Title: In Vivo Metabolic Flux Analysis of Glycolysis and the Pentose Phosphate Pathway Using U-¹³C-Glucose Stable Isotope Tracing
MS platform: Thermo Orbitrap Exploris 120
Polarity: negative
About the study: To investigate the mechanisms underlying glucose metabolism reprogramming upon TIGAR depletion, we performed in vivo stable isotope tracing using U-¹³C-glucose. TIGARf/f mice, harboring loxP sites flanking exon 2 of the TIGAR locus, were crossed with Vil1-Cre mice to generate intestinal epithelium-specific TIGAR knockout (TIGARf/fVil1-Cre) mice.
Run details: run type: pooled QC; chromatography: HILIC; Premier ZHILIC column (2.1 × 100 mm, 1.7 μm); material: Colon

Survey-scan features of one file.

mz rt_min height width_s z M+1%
108.9020 3.49 1.7e5 2 - -
84.9512 3.49 1.7e5 7 - -
87.0087 3.49 1.6e5 10 - -
110.9757 3.49 1.3e5 5 - -
82.9609 3.49 1.1e5 5 - -
147.0299 3.49 1.1e5 9 - -
142.0511 3.49 4.4e4 6 - -
145.0506 3.49 3.0e4 7 - -
71.0138 3.50 2.6e5 7 - -
110.9261 3.50 2.2e5 7 1 14
102.0196 3.50 1.7e5 3 - -
96.9221 3.50 1.6e5 3 - -
99.0088 3.50 1.1e5 5 - -
130.8828 3.50 7.1e4 4 - -
128.8857 3.50 6.4e4 4 - -
72.9931 3.50 2.5e4 6 - -
114.0560 3.50 3.2e5 2 - -
88.0404 3.50 2.9e5 13 - -
135.0313 3.50 2.2e5 6 1 7
75.0087 3.50 1.8e5 3 - -
98.0247 3.50 1.8e5 2 1 8
123.0186 3.50 1.1e5 13 - -
101.0244 3.50 9.7e4 9 - -
130.8842 3.50 7.5e4 2 - -
128.8873 3.50 6.4e4 2 - -
122.0234 3.50 4.7e4 13 - -
114.9204 3.50 4.3e4 7 - -
85.0043 3.51 3.0e5 6 - -
73.0295 3.51 2.0e5 4 - -
144.0316 3.51 1.7e5 14 - -
126.0309 3.51 1.2e5 8 - -
131.0239 3.51 5.5e4 13 - -
157.0393 3.51 5.4e4 13 - -
129.0556 3.51 4.8e4 12 - -
134.0235 3.51 4.8e4 13 - -
100.0404 3.51 3.7e4 6 - -
74.9619 3.51 3.1e4 4 - -
72.9431 3.51 3.0e4 7 - -
71.0140 3.52 2.6e5 3 - -
119.0237 3.52 1.9e5 13 - -
112.0152 3.52 1.7e5 2 - -
136.8809 3.52 6.2e4 3 - -
127.0150 3.52 5.9e4 13 - -
72.0455 3.52 5.5e4 4 - -
124.0073 3.52 5.1e4 10 - -
154.0624 3.52 4.0e4 3 - -
83.0124 3.52 2.8e4 10 - -
84.9906 3.52 3.1e5 4 - -
114.0560 3.52 3.1e5 2 - -
96.9221 3.52 2.7e5 2 - -
145.0268 3.52 2.6e5 14 - -
108.9020 3.52 2.6e5 2 - -
118.0159 3.52 2.5e5 13 1 6
134.0109 3.52 1.3e5 14 - -
108.0316 3.52 1.2e5 14 - -
104.0353 3.52 1.1e5 3 - -
84.0454 3.52 8.9e4 3 - -
133.0268 3.52 5.6e4 13 - -
141.0670 3.52 3.7e4 3 - -
94.0047 3.52 3.2e4 12 - -
150.0184 3.52 3.0e4 13 - -
135.0003 3.52 2.7e4 12 - -
121.0156 3.53 3.1e5 7 1 6
104.0128 3.53 2.0e5 9 - -
79.0176 3.53 1.3e5 13 - -
106.0285 3.53 8.6e4 13 - -
92.0254 3.53 8.0e4 14 - -
130.0509 3.53 7.0e4 3 - -
122.0347 3.53 6.9e4 3 - -
145.1233 3.53 3.5e4 13 - -
91.0312 3.53 3.3e4 8 - -
115.0401 3.53 3.1e4 11 - -
84.9907 3.54 2.9e5 1 - -
100.9461 3.54 1.6e5 5 - -
92.0344 3.54 5.9e4 14 - -
94.0240 3.54 5.6e4 13 - -
118.9183 3.54 5.4e4 10 - -
134.9054 3.54 4.5e4 6 - -
119.0362 3.54 4.4e4 4 - -
82.0172 3.54 3.1e4 13 - -
134.9872 3.54 2.6e4 9 - -
134.8891 3.54 1.8e5 12 - -
75.0087 3.54 1.8e5 5 - -
136.8848 3.54 5.4e4 5 - -
156.8659 3.54 3.3e4 2 - -
134.8783 3.54 2.7e4 2 - -
80.0016 3.55 3.3e5 5 - -
153.8685 3.55 3.2e5 4 1 12
130.0874 3.55 3.2e5 8 - -
114.0561 3.55 2.5e5 8 - -
83.0251 3.55 4.1e4 12 - -
94.9251 3.56 2.2e5 5 - -
121.0158 3.57 2.0e5 3 - -
100.9461 3.57 1.4e5 2 - -
116.0357 3.57 8.5e4 2 - -
112.9856 3.58 2.0e5 6 - -
144.8664 3.58 8.7e4 4 - -
146.8634 3.58 5.2e4 3 - -
143.9156 3.59 3.5e4 5 - -
118.9268 3.59 4.6e4 3 - -
89.0211 3.59 3.5e4 6 - -
128.8714 3.59 2.6e4 5 - -
111.0200 3.60 1.5e5 10 - -
87.0451 3.60 9.3e4 5 1 7
87.0034 3.60 4.9e4 6 - -
114.9493 3.60 3.4e4 6 - -
122.0346 3.60 2.8e4 2 - -
158.9390 3.61 2.3e5 6 - -
74.0247 3.61 1.3e5 3 - -
126.0309 3.61 7.8e4 3 - -
119.9470 3.61 3.2e4 4 - -
117.9287 3.62 1.9e5 4 1 7
71.0138 3.62 1.9e5 6 - -
80.0017 3.62 1.2e5 2 - -
87.0087 3.62 1.1e5 6 - -
84.9512 3.62 9.6e4 4 - -
114.9341 3.62 8.7e4 4 - -
87.0034 3.62 4.8e4 3 - -
100.9461 3.63 1.3e5 4 - -
145.0142 3.63 7.5e4 5 1 6
94.9806 3.63 4.7e4 8 - -
79.0175 3.63 4.2e4 5 - -
80.9168 3.63 3.1e4 4 - -
78.9188 3.63 3.0e4 5 - -
129.0193 3.64 1.8e5 4 1 7
126.9050 3.64 1.6e5 5 - -
85.0296 3.64 1.3e5 4 - -
124.0074 3.64 8.0e4 2 - -
99.0087 3.64 6.4e4 5 1 7
118.9183 3.64 5.4e4 1 - -
151.0401 3.64 3.6e4 8 - -
90.0277 3.65 1.8e5 2 - -
73.0295 3.65 1.6e5 3 - -
93.0458 3.65 8.8e4 2 - -
98.0248 3.65 7.5e4 6 - -
119.0349 3.65 7.5e4 2 - -
108.0315 3.65 4.3e4 3 - -
149.0458 3.65 4.0e4 3 - -
138.0196 3.65 3.5e4 10 - -
119.0170 3.66 2.7e5 2 - -
113.0244 3.66 2.6e5 1 1 7
134.0472 3.66 2.5e5 28 - -
101.0244 3.66 1.9e5 1 1 6
75.0087 3.66 1.0e5 3 - -
136.0264 3.66 5.2e4 2 - -
95.0138 3.66 3.8e4 2 - -
132.0666 3.66 2.6e4 2 - -
113.0244 3.66 1.5e5 2 1 12
74.0248 3.66 1.0e5 4 - -
87.0088 3.66 8.4e4 3 - -
112.0156 3.66 5.7e4 4 - -
98.0247 3.66 5.4e4 1 - -
112.9861 3.67 4.9e4 2 - -
92.0344 3.67 2.7e4 4 - -
132.9463 3.69 3.2e4 6 - -
135.0426 3.70 1.9e5 4 - -
136.0264 3.70 6.8e4 5 - -
104.0128 3.71 9.5e4 12 - -
108.0315 3.71 5.9e4 5 - -
79.0175 3.71 5.4e4 10 1 7
142.9752 3.71 5.1e4 6 - -
90.0097 3.71 3.3e4 4 - -
109.0156 3.72 9.4e4 13 1 4
134.0108 3.72 6.0e4 4 - -
92.0128 3.72 5.8e4 13 - -
112.9992 3.72 5.2e4 9 - -
122.0346 3.72 3.1e4 7 - -
84.9906 3.73 1.5e5 10 1 2
90.0097 3.73 3.0e4 4 - -
106.0285 3.74 3.4e4 12 - -
119.0365 3.74 2.7e4 8 - -
98.0247 3.76 3.9e4 4 - -
71.0138 3.76 3.3e4 5 - -
134.0472 3.77 1.8e5 2 - -
112.0152 3.77 6.3e4 5 - -
98.9490 3.77 3.4e4 2 - -
151.0183 3.78 6.4e4 3 - -
126.0309 3.78 4.9e4 4 - -
88.0404 3.79 1.8e5 11 - -
105.0193 3.79 4.3e4 2 - -
126.9050 3.79 2.7e4 3 - -
71.0138 3.81 7.2e4 2 - -
101.0611 3.82 3.6e4 3 - -
111.0200 3.82 1.0e5 5 - -
115.0513 3.82 8.4e4 3 1 6
116.9285 3.82 7.1e4 5 - -
136.0265 3.82 4.5e4 2 1 6
100.9461 3.82 3.9e4 3 - -
108.0315 3.82 3.4e4 4 - -
119.0170 3.83 3.0e5 3 - -
134.0472 3.83 2.3e5 4 - -
130.0873 3.83 1.6e5 10 - -
98.9490 3.83 1.3e5 4 - -
71.0138 3.83 8.1e4 3 - -
126.9050 3.83 5.9e4 2 - -
129.0193 3.83 5.6e4 3 - -
75.0087 3.83 5.4e4 4 - -
112.0516 3.84 3.0e5 22 - -
85.0295 3.84 1.0e5 4 - -
113.0244 3.84 4.5e4 4 - -
94.9806 3.84 3.6e4 4 - -
85.0043 3.85 2.5e5 7 - -
102.0196 3.85 4.4e4 2 1 5
76.9700 3.85 2.5e4 4 - -
102.0560 3.86 2.4e5 3 1 5
73.0295 3.86 1.6e5 10 - -
103.0036 3.86 2.5e4 2 - -
74.0249 3.86 7.9e4 2 - -
156.9875 3.86 3.2e4 2 - -
116.0717 3.87 1.5e5 6 - -
126.9050 3.87 9.9e4 2 - -
125.0179 3.87 8.1e4 2 1 7
140.0353 3.87 4.7e4 6 1 9
100.0404 3.87 3.8e4 6 - -
84.9906 3.88 1.1e5 1 - -
101.0244 3.88 6.3e4 3 - -
101.0608 3.88 4.3e4 6 - -
159.0774 3.88 3.7e4 5 - -
83.0250 3.88 2.9e4 7 - -
134.0472 3.89 2.9e5 5 1 6
84.9907 3.89 1.1e5 6 - -
136.0264 3.89 5.2e4 5 - -
82.9541 3.89 4.6e4 5 - -
87.0034 3.89 3.9e4 5 - -
108.0315 3.89 3.9e4 5 - -
112.0405 3.89 2.7e4 11 1 9
137.0357 3.90 2.3e5 10 - -
125.0179 3.90 1.0e5 2 1 6
93.0458 3.90 8.9e4 9 1 6
98.0070 3.90 6.5e4 3 - -
98.9490 3.90 2.4e5 4 - -
126.9050 3.90 1.2e5 2 - -
83.0250 3.90 3.0e4 6 - -
112.9856 3.91 1.4e5 11 - -
85.0295 3.91 1.4e5 5 - -
99.0087 3.91 9.6e4 4 - -
100.9461 3.91 8.3e4 3 - -
115.0037 3.91 5.1e4 3 - -
138.0197 3.91 3.3e4 14 - -
145.0142 3.92 3.1e5 3 - -
116.9285 3.92 2.5e5 4 - -
111.0200 3.92 1.1e5 5 - -
101.0608 3.92 4.5e4 3 - -
72.9931 3.92 4.1e4 2 - -
80.0016 3.93 1.3e5 6 - -
98.0248 3.93 6.4e4 12 - -
92.0128 3.93 4.6e4 3 - -
76.9700 3.93 3.2e4 4 - -
75.0087 3.94 2.6e5 4 - -
135.0298 3.94 1.7e5 2 - -
145.0267 3.94 9.1e4 8 - -
132.0666 3.94 8.9e4 5 1 6
130.0507 3.94 7.4e4 2 - -
104.0128 3.94 6.6e4 6 - -
151.0401 3.94 5.6e4 9 1 11
74.0247 3.94 1.2e5 6 1 3
102.0196 3.94 7.1e4 8 - -
88.0404 3.95 1.5e5 5 - -
118.0510 3.95 7.1e4 3 - -
112.0516 3.96 3.0e5 8 - -
90.0277 3.96 1.4e5 4 - -
103.0400 3.96 1.1e5 2 - -
149.0455 3.97 2.9e5 2 1 6
129.0193 3.97 2.7e5 9 - -
133.0142 3.97 1.1e5 4 - -
139.0513 3.97 5.2e4 3 1 8
91.0286 3.97 2.6e4 11 - -
87.0087 3.97 1.4e5 7 - -
133.0505 3.97 4.2e4 2 - -
115.0400 3.97 2.6e4 13 - -
85.0043 3.98 2.3e5 5 - -
103.0401 3.98 1.2e5 10 - -
131.0350 3.98 3.6e4 4 - -
98.9490 3.99 2.2e5 4 - -
158.9390 3.99 2.0e5 4 - -
112.9856 3.99 1.7e5 3 - -
126.9051 3.99 1.0e5 3 - -
117.9287 3.99 9.0e4 4 - -
101.0608 3.99 5.5e4 5 - -
139.0433 3.99 2.5e4 2 - -
100.9460 3.99 8.6e4 10 - -
82.9541 3.99 8.2e4 3 - -
87.0034 3.99 4.4e4 4 - -
119.0349 4.00 2.3e5 2 1 7
81.9530 4.00 1.3e5 2 - -
157.0392 4.00 4.1e4 3 - -
159.0425 4.00 3.1e4 2 - -
87.0087 4.01 2.9e5 2 - -
135.8950 4.01 1.4e5 5 - -
99.9257 4.01 6.1e4 3 - -
100.9335 4.01 3.8e4 2 - -
94.0047 4.01 3.3e4 2 - -
112.0153 4.01 2.0e5 15 - -
108.0316 4.01 1.5e5 19 - -
82.0285 4.01 1.3e5 16 - -
107.0237 4.01 1.2e5 8 - -
132.9005 4.01 9.0e4 2 - -
122.0236 4.01 6.7e4 2 - -
117.0208 4.02 3.3e5 15 - -
144.0316 4.02 2.4e5 18 - -
106.0285 4.02 1.5e5 15 - -
104.0128 4.03 2.8e5 4 - -
103.0176 4.03 1.0e5 6 - -
112.9993 4.04 1.4e5 18 - -
128.0075 4.04 1.4e5 4 - -
81.9616 4.04 1.0e5 3 - -
145.0393 4.04 7.6e4 7 - -
94.0239 4.04 7.5e4 14 - -
109.0156 4.04 2.7e5 10 - -
94.9808 4.04 2.2e5 4 - -
150.0230 4.04 2.2e5 3 - -
136.0265 4.04 2.1e5 20 - -
90.0097 4.04 1.1e5 16 - -
134.0348 4.04 7.7e4 14 - -
79.0176 4.05 1.9e5 16 - -
92.0128 4.05 1.8e5 15 - -
121.0349 4.05 1.8e5 21 - -
111.0088 4.05 1.7e5 6 - -
134.0110 4.05 1.6e5 17 - -
125.9970 4.05 1.4e5 4 - -
80.9567 4.05 1.3e5 4 - -
122.0349 4.05 1.3e5 7 - -
156.0188 4.05 6.9e4 5 - -
145.0180 4.06 1.0e5 3 - -
93.9730 4.06 8.7e4 4 - -
121.0288 4.06 1.0e5 19 - -
83.0138 4.06 9.5e4 11 - -
134.0471 4.07 2.7e5 10 - -
99.0087 4.07 1.7e5 10 - -
97.0282 4.07 1.7e5 3 - -
123.0186 4.07 1.6e5 16 - -
86.0247 4.07 7.8e4 2 - -
100.9336 4.07 7.3e4 2 - -
103.0037 4.08 2.3e5 3 - -
101.0244 4.08 1.5e5 7 - -
115.9207 4.08 1.0e5 2 - -
99.9258 4.08 4.6e4 2 - -
116.0718 4.08 2.4e5 5 - -
119.0236 4.08 2.3e5 19 - -
72.9931 4.08 1.6e5 3 - -
111.0200 4.08 1.3e5 13 - -
121.0394 4.08 6.4e4 3 - -
130.0875 4.09 3.2e5 7 - -
104.0128 4.09 2.6e5 11 - -
98.9490 4.09 2.2e5 2 - -
128.0353 4.09 1.7e5 6 - -
92.0254 4.09 1.0e5 22 - -
126.0310 4.09 1.0e5 5 - -
98.0248 4.09 6.7e4 9 - -
87.0034 4.09 5.6e4 2 - -
94.0047 4.09 5.3e4 10 - -
145.0619 4.09 4.7e4 2 - -
118.9268 4.09 4.0e4 2 - -
73.0295 4.10 1.9e5 3 - -
159.0775 4.10 1.3e5 2 - -
90.0277 4.10 1.2e5 5 - -
102.0196 4.10 8.3e4 3 - -
133.0269 4.10 7.2e4 7 - -
114.9339 4.10 5.0e4 2 - -
95.0363 4.10 4.4e4 12 - -
106.0227 4.10 3.8e4 2 - -
82.0172 4.10 3.1e4 3 - -
156.9909 4.10 2.1e5 3 - -
85.0295 4.10 1.9e5 4 - -
83.0138 4.10 1.1e5 2 - -
126.9051 4.10 1.1e5 3 - -
82.9541 4.10 7.6e4 4 - -
114.9494 4.10 3.7e4 2 - -
148.0267 4.10 2.9e4 9 - -
142.0202 4.11 2.2e5 1 - -
72.0091 4.11 1.8e5 5 - -
113.0244 4.11 3.9e4 2 - -
91.0302 4.11 2.9e4 2 - -
82.0032 4.12 3.1e4 3 - -
147.0423 4.14 3.2e4 7 - -
118.0160 4.14 2.5e5 5 - -
158.9392 4.14 1.2e5 5 - -
116.9724 4.14 6.6e4 7 - -
119.0363 4.14 6.5e4 13 - -
127.0013 4.15 2.2e5 7 - -
134.0234 4.15 4.7e4 18 - -
158.0345 4.15 2.7e4 8 - -
127.9968 4.16 2.9e4 5 - -
109.0156 4.16 2.1e5 3 - -
141.0283 4.16 1.4e5 7 - -
141.0302 4.16 1.0e5 6 - -
155.0324 4.16 2.9e4 7 - -
138.0295 4.17 2.8e4 11 - -
141.0610 4.18 1.1e5 6 - -
140.9032 4.18 7.8e4 2 - -
82.0037 4.18 6.6e4 4 - -
99.0064 4.19 1.6e5 7 - -
141.1023 4.19 2.6e4 7 - -
140.9811 4.20 3.4e4 5 - -
118.9695 4.20 2.6e4 7 - -
140.9046 4.21 5.4e4 4 - -
140.8981 4.21 3.0e4 4 - -
98.0247 4.21 2.8e4 3 - -
118.0159 4.21 2.4e5 5 - -
141.0419 4.21 3.2e4 7 - -
